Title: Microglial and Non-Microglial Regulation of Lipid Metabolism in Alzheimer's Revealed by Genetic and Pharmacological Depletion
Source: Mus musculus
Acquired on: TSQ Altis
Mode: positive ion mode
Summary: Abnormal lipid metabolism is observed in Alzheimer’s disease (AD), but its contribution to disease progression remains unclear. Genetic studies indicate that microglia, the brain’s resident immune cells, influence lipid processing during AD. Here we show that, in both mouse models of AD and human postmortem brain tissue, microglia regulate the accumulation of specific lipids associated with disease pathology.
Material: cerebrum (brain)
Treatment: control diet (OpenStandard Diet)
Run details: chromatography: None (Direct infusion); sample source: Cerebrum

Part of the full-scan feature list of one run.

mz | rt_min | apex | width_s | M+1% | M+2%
912.5 | 6.15 | 2.1e5 | 8 | - | -
668.4 | 6.15 | 1.8e5 | 53 | - | -
606.4 | 6.16 | 3.3e5 | 8 | - | -
934.4 | 6.16 | 2.8e5 | 22 | 93 | -
962.5 | 6.16 | 2.6e5 | 6 | - | -
859.9 | 6.16 | 2.4e5 | 3 | - | -
937.3 | 6.16 | 2.3e5 | 58 | - | -
992.9 | 6.16 | 2.2e5 | 20 | - | -
939.4 | 6.16 | 2.1e5 | 19 | - | -
925.4 | 6.16 | 2.0e5 | 11 | - | -
609.5 | 6.16 | 1.8e5 | 6 | - | -
675.4 | 6.17 | 4.7e5 | 59 | - | -
860.6 | 6.17 | 3.0e5 | 41 | - | -
882.9 | 6.17 | 2.1e5 | 13 | - | -
974.9 | 6.17 | 2.0e5 | 9 | - | -
960.0 | 6.17 | 2.0e5 | 10 | - | -
905.0 | 6.17 | 1.9e5 | 11 | - | -
867.8 | 6.19 | 4.5e5 | 15 | - | -
707.2 | 6.19 | 2.3e5 | 11 | - | -
686.2 | 6.19 | 2.2e5 | 4 | - | -
823.2 | 6.20 | 3.1e5 | 9 | - | -
921.7 | 6.20 | 2.9e5 | 12 | - | -
920.5 | 6.20 | 2.9e5 | 9 | - | -
919.6 | 6.20 | 2.8e5 | 29 | - | -
997.7 | 6.20 | 2.2e5 | 10 | - | -
935.9 | 6.20 | 1.9e5 | 10 | - | -
825.6 | 6.21 | 6.2e5 | 3 | - | -
715.3 | 6.21 | 3.6e5 | 6 | - | -
878.0 | 6.21 | 2.5e5 | 23 | - | -
936.8 | 6.21 | 2.3e5 | 31 | - | -
978.8 | 6.21 | 2.2e5 | 46 | 94 | -
895.2 | 6.21 | 1.8e5 | 16 | - | -
992.2 | 6.21 | 1.8e5 | 26 | - | -
698.6 | 6.23 | 4.1e5 | 6 | - | -
749.7 | 6.23 | 3.6e5 | 14 | - | -
865.6 | 6.23 | 3.4e5 | 44 | - | -
641.4 | 6.23 | 2.2e5 | 32 | - | -
874.0 | 6.24 | 2.1e5 | 17 | - | -
963.4 | 6.24 | 1.9e5 | 6 | - | -
883.9 | 6.25 | 2.7e5 | 20 | - | -
976.4 | 6.25 | 2.3e5 | 17 | - | -
924.8 | 6.25 | 2.2e5 | 60 | - | -
875.4 | 6.25 | 2.1e5 | 34 | - | -
639.4 | 6.27 | 3.0e5 | 7 | 56 | -
953.7 | 6.27 | 2.3e5 | 51 | 88 | -
879.7 | 6.27 | 2.2e5 | 38 | - | -
960.8 | 6.27 | 2.0e5 | 18 | - | -
993.5 | 6.27 | 1.9e5 | 19 | - | -
655.0 | 6.27 | 1.9e5 | 7 | - | -
907.0 | 6.27 | 1.8e5 | 22 | 90 | -
623.4 | 6.28 | 6.0e5 | 21 | 44 | -
622.4 | 6.28 | 2.6e5 | 8 | - | -
928.0 | 6.28 | 1.9e5 | 5 | - | -
974.5 | 6.28 | 1.8e5 | 12 | - | -
998.0 | 6.29 | 2.5e5 | 7 | - | -
831.2 | 6.29 | 2.4e5 | 9 | - | -
609.3 | 6.29 | 2.1e5 | 44 | - | -
926.3 | 6.29 | 2.0e5 | 8 | - | -
983.9 | 6.31 | 3.7e5 | 10 | 65 | -
726.0 | 6.31 | 2.1e5 | 9 | - | -
727.1 | 6.31 | 2.1e5 | 17 | - | -
910.4 | 6.31 | 2.1e5 | 15 | - | -
904.8 | 6.31 | 2.1e5 | 10 | - | -
979.0 | 6.31 | 2.0e5 | 6 | - | -
846.4 | 6.32 | 2.8e5 | 10 | - | -
912.7 | 6.32 | 2.8e5 | 25 | - | -
866.1 | 6.32 | 2.5e5 | 7 | - | -
651.0 | 6.32 | 2.2e5 | 6 | - | -
719.2 | 6.32 | 2.1e5 | 6 | - | -
922.0 | 6.32 | 1.9e5 | 10 | - | -
728.3 | 6.32 | 1.9e5 | 3 | - | -
856.9 | 6.33 | 3.1e5 | 9 | - | -
963.0 | 6.33 | 2.4e5 | 30 | - | -
891.3 | 6.33 | 2.2e5 | 8 | - | -
935.6 | 6.33 | 2.0e5 | 30 | - | -
623.7 | 6.35 | 2.9e5 | 11 | - | -
825.9 | 6.35 | 2.4e5 | 10 | - | -
945.5 | 6.35 | 2.1e5 | 36 | - | -
991.7 | 6.35 | 2.1e5 | 19 | - | -
651.5 | 6.36 | 8.1e5 | 5 | - | -
645.2 | 6.36 | 3.0e5 | 4 | - | -
892.2 | 6.36 | 2.1e5 | 18 | - | -
877.6 | 6.36 | 2.1e5 | 14 | - | -
728.6 | 6.36 | 2.1e5 | 14 | - | -
918.9 | 6.36 | 2.0e5 | 9 | - | -
953.2 | 6.36 | 1.8e5 | 7 | - | -
988.7 | 6.37 | 2.4e5 | 12 | - | -
926.4 | 6.37 | 2.1e5 | 6 | - | -
979.6 | 6.37 | 2.1e5 | 11 | - | -
983.4 | 6.37 | 2.0e5 | 36 | - | -
994.9 | 6.37 | 1.8e5 | 20 | - | -
872.7 | 6.39 | 3.0e5 | 36 | - | -
941.0 | 6.39 | 2.1e5 | 14 | - | -
890.7 | 6.39 | 2.0e5 | 13 | - | -
722.2 | 6.40 | 7.0e5 | 14 | - | -
980.5 | 6.40 | 3.1e5 | 21 | 81 | -
823.1 | 6.40 | 2.6e5 | 5 | - | -
667.6 | 6.40 | 2.5e5 | 18 | - | -
927.9 | 6.40 | 2.3e5 | 7 | - | -
911.3 | 6.40 | 2.3e5 | 51 | - | -
846.9 | 6.40 | 2.1e5 | 6 | - | -
966.6 | 6.40 | 2.0e5 | 22 | - | -
686.0 | 6.40 | 1.9e5 | 8 | - | -
861.3 | 6.40 | 1.8e5 | 13 | - | -
909.5 | 6.41 | 3.5e5 | 12 | - | -
745.3 | 6.41 | 3.3e5 | 11 | - | -
634.7 | 6.41 | 2.6e5 | 9 | - | -
905.8 | 6.41 | 2.5e5 | 34 | - | -
703.9 | 6.41 | 2.5e5 | 8 | - | -
663.3 | 6.41 | 2.2e5 | 16 | - | -
892.7 | 6.41 | 2.2e5 | 11 | - | -
940.2 | 6.41 | 2.2e5 | 16 | - | -
959.6 | 6.41 | 2.1e5 | 21 | 86 | -
749.8 | 6.43 | 3.8e5 | 5 | - | -
923.5 | 6.43 | 2.2e5 | 18 | - | -
990.3 | 6.43 | 2.0e5 | 25 | - | -
966.0 | 6.43 | 1.8e5 | 21 | - | -
947.6 | 6.44 | 2.0e5 | 48 | - | -
972.1 | 6.44 | 2.0e5 | 14 | - | -
962.1 | 6.44 | 2.0e5 | 16 | - | -
870.7 | 6.45 | 2.6e5 | 45 | - | -
729.1 | 6.45 | 2.3e5 | 10 | - | -
901.1 | 6.45 | 2.2e5 | 6 | - | -
898.2 | 6.45 | 2.0e5 | 5 | - | -
980.1 | 6.45 | 2.0e5 | 18 | 97 | -
917.2 | 6.45 | 2.0e5 | 8 | - | -
925.5 | 6.45 | 1.9e5 | 29 | - | -
710.6 | 6.47 | 6.8e5 | 21 | - | -
941.6 | 6.47 | 2.7e5 | 20 | - | -
978.4 | 6.47 | 2.3e5 | 18 | - | -
922.6 | 6.47 | 2.1e5 | 22 | - | -
951.9 | 6.47 | 1.9e5 | 32 | - | -
896.3 | 6.47 | 1.8e5 | 4 | - | -
958.7 | 6.48 | 2.3e5 | 30 | - | -
907.6 | 6.48 | 2.1e5 | 10 | - | -
968.2 | 6.48 | 2.0e5 | 21 | - | -
657.6 | 6.49 | 3.0e5 | 31 | - | -
677.4 | 6.49 | 2.6e5 | 39 | - | -
974.2 | 6.49 | 1.9e5 | 30 | - | -
643.8 | 6.49 | 1.8e5 | 4 | - | -
982.9 | 6.51 | 3.5e5 | 11 | - | -
953.6 | 6.51 | 2.8e5 | 17 | 82 | -
919.3 | 6.51 | 2.3e5 | 28 | - | -
920.6 | 6.51 | 2.2e5 | 26 | - | -
872.0 | 6.51 | 2.2e5 | 8 | - | -
666.0 | 6.51 | 1.8e5 | 11 | - | -
924.5 | 6.52 | 2.5e5 | 6 | - | -
730.8 | 6.52 | 2.5e5 | 8 | - | -
895.7 | 6.52 | 2.4e5 | 45 | - | -
945.8 | 6.52 | 2.2e5 | 13 | - | -
827.9 | 6.53 | 4.1e5 | 7 | - | -
704.4 | 6.53 | 2.9e5 | 8 | - | -
919.9 | 6.53 | 2.2e5 | 17 | - | -
676.8 | 6.53 | 2.0e5 | 6 | - | -
998.4 | 6.53 | 2.0e5 | 13 | - | -
619.1 | 6.53 | 2.0e5 | 10 | - | -
624.9 | 6.53 | 1.9e5 | 14 | - | -
665.1 | 6.53 | 1.9e5 | 11 | - | -
908.1 | 6.53 | 1.8e5 | 21 | - | -
942.2 | 6.53 | 1.8e5 | 18 | - | -
885.5 | 6.55 | 3.1e5 | 7 | - | -
748.0 | 6.55 | 3.1e5 | 4 | - | -
958.0 | 6.55 | 2.1e5 | 36 | - | -
687.0 | 6.55 | 1.9e5 | 8 | - | -
985.3 | 6.56 | 1.8e5 | 13 | - | -
979.4 | 6.56 | 1.8e5 | 8 | - | -
881.6 | 6.57 | 2.4e5 | 44 | - | -
712.9 | 6.57 | 2.0e5 | 12 | - | -
878.9 | 6.57 | 1.9e5 | 17 | - | -
627.6 | 6.57 | 1.8e5 | 5 | - | -
891.6 | 6.57 | 1.8e5 | 24 | - | -
950.8 | 6.57 | 1.8e5 | 20 | - | -
932.9 | 6.59 | 2.7e5 | 10 | - | -
874.7 | 6.59 | 2.4e5 | 34 | - | -
932.5 | 6.59 | 2.1e5 | 18 | - | -
929.5 | 6.60 | 2.1e5 | 18 | - | -
671.9 | 6.60 | 2.1e5 | 11 | - | -
637.0 | 6.60 | 2.0e5 | 13 | - | -
975.7 | 6.61 | 2.5e5 | 19 | 81 | -
826.1 | 6.61 | 2.2e5 | 8 | - | -
886.4 | 6.61 | 1.8e5 | 10 | - | -
974.6 | 6.61 | 1.8e5 | 13 | - | -
993.7 | 6.63 | 2.1e5 | 20 | - | -
981.8 | 6.63 | 2.1e5 | 7 | - | -
727.9 | 6.63 | 2.0e5 | 3 | - | -
710.8 | 6.64 | 5.0e5 | 5 | - | -
941.8 | 6.64 | 2.6e5 | 10 | - | -
954.0 | 6.64 | 2.1e5 | 32 | - | -
971.0 | 6.65 | 2.4e5 | 30 | - | -
873.3 | 6.65 | 2.3e5 | 5 | - | -
984.8 | 6.65 | 2.1e5 | 8 | - | -
703.5 | 6.67 | 3.3e5 | 55 | - | -
887.4 | 6.67 | 2.1e5 | 7 | - | -
946.3 | 6.67 | 2.1e5 | 25 | - | -
729.2 | 6.67 | 2.0e5 | 6 | - | -
656.2 | 6.67 | 1.8e5 | 7 | - | -
930.1 | 6.68 | 2.1e5 | 24 | 68 | -
875.7 | 6.68 | 1.9e5 | 28 | - | -
639.0 | 6.68 | 1.9e5 | 26 | - | -
623.0 | 6.69 | 3.0e5 | 4 | - | -
969.0 | 6.69 | 2.9e5 | 7 | - | -
863.2 | 6.69 | 2.2e5 | 11 | - | -
965.5 | 6.69 | 2.1e5 | 9 | - | -
880.2 | 6.69 | 2.1e5 | 14 | - | -
967.3 | 6.69 | 1.8e5 | 27 | - | -
676.7 | 6.69 | 1.8e5 | 6 | - | -
825.3 | 6.71 | 2.0e5 | 6 | - | -
671.5 | 6.72 | 5.4e5 | 6 | - | -
651.1 | 6.72 | 2.5e5 | 7 | - | -
657.8 | 6.73 | 2.3e5 | 18 | - | -
942.3 | 6.73 | 1.8e5 | 5 | - | -
747.0 | 6.75 | 4.9e5 | 18 | - | -
611.6 | 6.75 | 4.5e5 | 4 | - | -
921.4 | 6.75 | 2.5e5 | 6 | - | -
984.4 | 6.75 | 1.8e5 | 6 | - | -
620.6 | 6.76 | 3.2e5 | 8 | - | -
719.2 | 6.76 | 2.1e5 | 14 | - | -
909.9 | 6.76 | 2.0e5 | 46 | - | -
980.7 | 6.76 | 1.9e5 | 15 | - | -
727.0 | 6.76 | 1.9e5 | 7 | - | -
966.0 | 6.76 | 1.8e5 | 6 | - | -
970.0 | 6.77 | 1.9e5 | 5 | - | -
917.2 | 6.77 | 1.8e5 | 16 | - | -
626.5 | 6.79 | 4.0e5 | 3 | - | -
747.8 | 6.79 | 3.5e5 | 6 | - | -
716.0 | 6.79 | 3.4e5 | 14 | - | -
896.4 | 6.79 | 2.1e5 | 7 | - | -
973.2 | 6.79 | 1.9e5 | 21 | - | -
659.7 | 6.80 | 4.0e5 | 6 | - | -
941.7 | 6.80 | 2.4e5 | 15 | - | -
891.1 | 6.80 | 2.4e5 | 14 | 82 | -
655.1 | 6.80 | 2.1e5 | 10 | - | -
622.3 | 6.81 | 2.0e5 | 8 | - | -
937.4 | 6.81 | 1.9e5 | 6 | - | -
610.4 | 6.81 | 1.8e5 | 53 | - | -
667.4 | 6.83 | 3.8e5 | 7 | - | -
670.4 | 6.83 | 3.2e5 | 7 | - | -
884.1 | 6.83 | 2.3e5 | 10 | - | -
927.5 | 6.83 | 2.1e5 | 10 | - | -
708.2 | 6.84 | 3.5e5 | 9 | - | -
707.2 | 6.84 | 2.6e5 | 19 | - | -
621.1 | 6.84 | 1.9e5 | 10 | - | -
954.5 | 6.84 | 1.9e5 | 14 | - | -
666.0 | 6.84 | 1.8e5 | 6 | - | -
913.1 | 6.84 | 1.8e5 | 3 | - | -
982.1 | 6.84 | 1.8e5 | 6 | - | -
847.1 | 6.87 | 3.2e5 | 6 | - | -
896.0 | 6.87 | 2.1e5 | 5 | - | -
951.9 | 6.87 | 1.8e5 | 8 | - | -
983.9 | 6.88 | 4.5e5 | 6 | - | -
691.1 | 6.88 | 2.4e5 | 6 | - | -
908.7 | 6.88 | 2.1e5 | 42 | - | -
865.7 | 6.88 | 2.1e5 | 4 | - | -
970.9 | 6.88 | 2.0e5 | 5 | - | -
929.2 | 6.88 | 2.0e5 | 8 | - | -
876.3 | 6.89 | 3.9e5 | 8 | - | -
875.5 | 6.91 | 2.4e5 | 10 | - | -
890.2 | 6.91 | 2.0e5 | 5 | - | -
863.3 | 6.92 | 1.9e5 | 7 | - | -
914.2 | 6.93 | 2.8e5 | 6 | - | -
